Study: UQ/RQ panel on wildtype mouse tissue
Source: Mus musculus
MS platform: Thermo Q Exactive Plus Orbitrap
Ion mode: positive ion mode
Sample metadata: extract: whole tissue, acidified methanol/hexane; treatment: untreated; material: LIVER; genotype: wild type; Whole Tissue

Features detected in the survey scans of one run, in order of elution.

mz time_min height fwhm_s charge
769.576 7.69 1.6e4 11 -
872.753 7.70 2.9e4 19 -
827.603 7.70 2.1e4 6 -
825.586 7.70 1.7e4 18 -
808.571 7.70 1.7e4 8 -
795.595 7.71 1.5e4 7 -
716.552 7.72 1.5e4 53 -
808.576 7.73 1.7e4 14 -
635.462 7.73 1.7e4 4 -
744.575 7.74 1.5e4 49 -
927.702 7.75 3.4e4 10 -
648.474 7.75 1.9e4 60 -
944.721 7.75 1.9e4 29 -
942.707 7.75 1.9e4 5 -
781.546 7.75 1.9e4 8 -
828.563 7.75 1.8e4 10 -
659.529 7.75 1.7e4 12 -
928.690 7.75 1.6e4 6 -
863.655 7.76 3.1e4 25 -
929.667 7.76 2.6e4 20 1
809.573 7.76 2.0e4 6 -
766.523 7.76 2.0e4 6 -
925.695 7.77 3.5e4 8 -
757.575 7.78 1.8e4 13 -
903.640 7.80 2.3e4 4 -
810.558 7.80 1.7e4 13 -
901.669 7.80 1.5e4 6 -
837.596 7.81 1.8e4 6 -
797.553 7.81 1.6e4 10 -
925.703 7.84 3.6e4 4 -
903.664 7.84 2.2e4 4 -
788.608 7.84 1.6e4 15 -
614.490 7.85 1.6e4 19 -
781.561 7.86 1.8e4 14 -
839.673 7.90 2.7e4 8 -
823.580 7.90 1.7e4 2 -
635.462 7.90 1.7e4 10 -
672.520 7.90 1.6e4 12 -
842.698 7.92 1.9e4 25 -
813.618 7.92 1.6e4 4 -
